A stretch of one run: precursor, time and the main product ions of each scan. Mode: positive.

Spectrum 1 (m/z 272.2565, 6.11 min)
strong (>30%): 272.2553 230.2484
medium (5-30%): 254.2437 231.2476 212.2351
weak (<5%): 255.2599 230.1039 124.0387 100.0244 97.1003

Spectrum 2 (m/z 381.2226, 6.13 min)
strong (>30%): 381.2190
medium (5-30%): 365.1892 359.2218 341.2195 321.2003 197.0782 185.0249 153.0354 129.0715 105.0658

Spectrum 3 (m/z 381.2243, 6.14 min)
strong (>30%): 381.2203
medium (5-30%): 363.1786 359.2263 341.2179 336.4107 322.2039 199.1420 187.9943 145.0375 115.9964

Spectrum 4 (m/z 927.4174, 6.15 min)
strong (>30%): 927.4257
medium (5-30%): 911.7703 869.4379 867.4069 808.3833 807.3710 627.3234 379.2285 171.0775 167.9949

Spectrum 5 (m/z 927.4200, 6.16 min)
strong (>30%): 927.4257
medium (5-30%): 925.4374 924.0764 867.4045 617.9326 521.1537 226.0898 197.0311 181.1002 169.0786

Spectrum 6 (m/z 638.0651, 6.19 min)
strong (>30%): 638.0622 636.0621 635.3547 367.8754 247.2109 175.0941 133.0825 124.0773 89.0602 87.0422

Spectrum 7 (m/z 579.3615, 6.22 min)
strong (>30%): 579.3529 407.1986 177.1096 133.0850 89.0583 85.1013
medium (5-30%): 276.1564 232.1294 144.0763 124.0804

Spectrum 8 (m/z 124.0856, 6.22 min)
strong (>30%): 124.0854
weak (<5%): 115.9404 99.9467

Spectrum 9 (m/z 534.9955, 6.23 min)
strong (>30%): 333.2144 177.1127 133.0842 89.0581 85.0995
medium (5-30%): 534.9888 533.3401 363.1717 247.2066 166.0914

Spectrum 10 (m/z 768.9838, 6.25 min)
strong (>30%): 768.9854 766.9962 766.5063 247.2064 133.0854 121.0618
medium (5-30%): 757.9886 122.0740 89.0581 87.0446

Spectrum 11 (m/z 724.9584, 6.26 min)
strong (>30%): 724.9611 722.4801 133.0845 89.0584
medium (5-30%): 722.9758 716.4421 291.2358 177.1103 131.0694 127.1465

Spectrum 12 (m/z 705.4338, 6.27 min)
strong (>30%): 703.4438 702.9465 133.0827 89.0589
medium (5-30%): 694.4379 495.2626 291.2268 221.1357 177.1132 85.0998

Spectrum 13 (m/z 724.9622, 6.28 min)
strong (>30%): 724.9573 722.9822 722.4858 133.0841
medium (5-30%): 723.3798 435.2205 247.2003 102.0672 89.0612 85.1006

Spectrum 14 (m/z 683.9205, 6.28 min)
strong (>30%): 683.9103 681.4326 680.9334
medium (5-30%): 681.9354 291.2318 221.1378 199.1229 177.1104 133.0816 89.0576

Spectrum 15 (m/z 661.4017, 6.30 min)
strong (>30%): 661.3992 659.4230 658.9212
medium (5-30%): 650.9038 650.4062 227.2036 221.1334 188.1028 133.0839 89.0572

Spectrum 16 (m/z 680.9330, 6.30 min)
strong (>30%): 680.9289
medium (5-30%): 678.9580 678.4619 672.9201 672.4272 669.9502 177.1153 133.0850 121.0645 89.0574

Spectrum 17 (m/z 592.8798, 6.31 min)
strong (>30%): 592.8856 590.3974 291.2307 247.2063 177.1085 133.0856 89.0586
medium (5-30%): 584.8720 584.3647 521.2845

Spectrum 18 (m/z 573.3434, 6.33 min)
strong (>30%): 573.3460
medium (5-30%): 571.3746 570.8665 562.3546 227.1981 210.1147 166.0895 133.0854 121.0633 89.0576

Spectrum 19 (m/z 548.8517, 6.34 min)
strong (>30%): 548.8562 546.3764 540.8515 540.3389 491.3027 477.7729 247.2072 177.1096 133.0854 89.0583

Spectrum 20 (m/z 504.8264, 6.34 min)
strong (>30%): 496.3086 407.2049 320.1848 177.1080 166.0885 165.0923 127.1441 121.0662 89.0592 85.0996

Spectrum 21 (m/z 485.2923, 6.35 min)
strong (>30%): 485.2882
medium (5-30%): 482.7827 452.2458 247.2122 227.2019 177.1096 133.0815 127.1452 121.0674 85.1024

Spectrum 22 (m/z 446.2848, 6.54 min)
strong (>30%): 446.2853
medium (5-30%): 443.7871 272.2134 199.1217 188.1062 177.1085 144.0777 133.0847 89.0575 80.0541

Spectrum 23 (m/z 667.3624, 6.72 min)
strong (>30%): 667.3625 665.3889
medium (5-30%): 664.4656 664.3807 663.4598 608.3442 605.3549 487.3026 427.2908 367.2556

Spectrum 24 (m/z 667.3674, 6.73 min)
strong (>30%): 667.3676 665.4000 607.3439
medium (5-30%): 665.4891 664.4714 664.3776 608.3586 608.3140 605.3649 547.3280

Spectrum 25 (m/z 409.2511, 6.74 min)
strong (>30%): 409.2544
medium (5-30%): 407.2991 358.1908 350.2442 349.2834 349.2339 262.1445 237.8702 205.1152 80.9461

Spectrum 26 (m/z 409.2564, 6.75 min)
strong (>30%): 409.2522 349.2313
medium (5-30%): 350.2383 349.1691 295.1456 207.2089 195.0953 133.0823 126.0654 109.0970

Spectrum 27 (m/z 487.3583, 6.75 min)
strong (>30%): 487.3612
medium (5-30%): 411.3066 149.1305 135.1189
weak (<5%): 245.2219 231.2149 162.1381 159.0444 113.1298 113.0529

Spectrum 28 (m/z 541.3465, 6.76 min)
strong (>30%): 541.3463 133.0831
medium (5-30%): 539.3851 538.8686 530.8519 530.3551 514.9282 386.2554 232.1257 221.1347

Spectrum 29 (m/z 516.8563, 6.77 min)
strong (>30%): 515.3229 508.8592 508.3463 418.0608 188.1053 177.1118 133.0831 131.0851 89.0578 85.0986

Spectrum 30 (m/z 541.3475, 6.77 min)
strong (>30%): 541.3414
medium (5-30%): 439.7663 439.2570 385.2593 323.2376 221.1335 188.1019 182.9594 133.0877 117.0879

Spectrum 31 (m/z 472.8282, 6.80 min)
strong (>30%): 464.8219 464.3141 373.2128 362.2293 323.2337 232.1263 210.1056 166.0896 133.0827 89.0593

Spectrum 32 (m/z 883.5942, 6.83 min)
strong (>30%): 883.6035
medium (5-30%): 879.6469
weak (<5%): 880.6469 631.4603 507.8738 436.1891 134.0878 133.0838 117.0873 89.0546

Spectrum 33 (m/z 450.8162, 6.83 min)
strong (>30%): 442.8056 442.2985 380.7724 351.1984 351.1605 232.1314 177.1098 133.0816 98.9870 89.0589

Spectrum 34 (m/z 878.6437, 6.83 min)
strong (>30%): 878.6510
medium (5-30%): 133.0844
weak (<5%): 859.9417 745.9597 639.6411 478.7553 117.0894 113.1337 90.0635 89.0557

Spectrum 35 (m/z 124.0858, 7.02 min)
strong (>30%): 124.0857
weak (<5%): 84.0546 83.0594

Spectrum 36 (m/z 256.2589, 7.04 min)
strong (>30%): 231.9099 172.0609 131.9710

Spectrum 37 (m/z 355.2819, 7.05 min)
strong (>30%): 355.2815
medium (5-30%): 332.3105 331.3016 313.2878
weak (<5%): 314.2979 195.1252 147.0818 118.0417 111.0649 77.0045

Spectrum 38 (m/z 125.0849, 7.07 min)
strong (>30%): 125.0824
medium (5-30%): 83.0596

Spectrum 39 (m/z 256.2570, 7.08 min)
strong (>30%): 223.1939 221.1498 214.2256 197.0813 162.9713 158.1495 111.1122 88.0771

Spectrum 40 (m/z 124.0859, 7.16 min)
strong (>30%): 124.0856
medium (5-30%): 123.0893

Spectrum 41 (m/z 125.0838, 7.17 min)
strong (>30%): 107.0593 102.9451 83.0595

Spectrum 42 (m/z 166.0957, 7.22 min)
strong (>30%): 166.0970 124.0834
medium (5-30%): 125.0867 125.0685 107.0607
weak (<5%): 123.0928

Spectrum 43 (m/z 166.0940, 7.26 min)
strong (>30%): 124.0865
medium (5-30%): 152.9654 149.0889 148.0832 142.9620 125.0897 125.0693 123.0958 97.0724 83.0575

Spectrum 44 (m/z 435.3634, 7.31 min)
strong (>30%): 98.9822
medium (5-30%): 435.3675 267.1733 239.1479 226.2215 133.0855 116.9976 96.0863
weak (<5%): 371.1684 81.9477

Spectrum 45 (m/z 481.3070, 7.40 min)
strong (>30%): 481.3010
medium (5-30%): 370.7209 362.2263 311.1356 283.3362 283.2628 188.1035 165.1693 133.0821 117.0871

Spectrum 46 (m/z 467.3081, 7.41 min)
strong (>30%): 467.3091
medium (5-30%): 465.3275 456.3083 351.1991 201.1090 177.1092 155.0949 133.0849 85.1002
weak (<5%): 141.1587

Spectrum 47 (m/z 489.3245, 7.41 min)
strong (>30%): 489.3239
medium (5-30%): 487.3464 373.2137 144.0788 113.1303 85.0995
weak (<5%): 478.8423 478.3247 188.1053 89.0615

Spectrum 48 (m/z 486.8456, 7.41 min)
strong (>30%): 484.2267 478.8326 438.9054 421.2404 347.1580 320.1841 299.2896 293.2223 276.1578 177.1084

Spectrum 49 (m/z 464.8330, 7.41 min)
strong (>30%): 456.8185 351.2067 225.0402 188.0960 177.1158 146.0989 133.0859 124.0777 89.0587 81.0751

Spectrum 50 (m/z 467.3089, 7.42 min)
strong (>30%): 467.3099
medium (5-30%): 166.0934 89.0590
weak (<5%): 465.3147 456.3193 351.1982 281.2968 254.1415 221.1395 144.0727

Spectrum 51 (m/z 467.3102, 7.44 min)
strong (>30%): 467.3135
medium (5-30%): 465.2803 450.3914 210.1122 158.1212 153.0591 109.1021 101.0929 91.0606 89.0583

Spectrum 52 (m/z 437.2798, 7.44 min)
strong (>30%): 98.9830
medium (5-30%): 435.3052 375.2165 317.2353 295.1649 123.0392 116.9937
weak (<5%): 315.2576 123.1101 99.0861

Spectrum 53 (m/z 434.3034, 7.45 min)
strong (>30%): 98.9828
medium (5-30%): 377.2700 325.2927 313.1454 123.0419 98.8801 89.0598
weak (<5%): 368.3270 133.0802 85.1030

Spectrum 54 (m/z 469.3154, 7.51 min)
strong (>30%): 469.3168
medium (5-30%): 467.5313 411.3228
weak (<5%): 467.3693 467.2516 467.2112 373.8994 330.9485 244.8565 219.1218

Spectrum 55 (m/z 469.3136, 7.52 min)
strong (>30%): 469.3113
weak (<5%): 467.2820 466.5318 426.7418 412.3244 407.2861 210.9540 137.1289 133.0849 127.1490

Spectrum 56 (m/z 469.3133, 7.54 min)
strong (>30%): 469.3136
medium (5-30%): 467.5383 466.5391
weak (<5%): 467.2944 428.2029 302.0898 284.8152 240.1443 192.1800 149.0245

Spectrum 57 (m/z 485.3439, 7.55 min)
strong (>30%): 485.3473
medium (5-30%): 482.2722
weak (<5%): 437.0418 431.3343 419.8179 408.3212 338.2729 247.0123 202.1073 177.1137

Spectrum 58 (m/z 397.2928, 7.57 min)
strong (>30%): 397.2925
medium (5-30%): 367.2685 319.2672 210.1206
weak (<5%): 380.3494

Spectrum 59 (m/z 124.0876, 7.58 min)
strong (>30%): 124.0855
weak (<5%): 108.0621 83.0601

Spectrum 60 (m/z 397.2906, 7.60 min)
strong (>30%): 397.2922
medium (5-30%): 395.3246 395.2053 354.9774 255.1173 235.0714 159.9734 111.0817

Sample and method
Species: Homo sapiens
MS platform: maXis impact HD
This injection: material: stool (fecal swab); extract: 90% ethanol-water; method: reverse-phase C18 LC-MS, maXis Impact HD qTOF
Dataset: American Gut Phase 1 - Metabolomics
Keywords: human, stool, fecal, metabolome
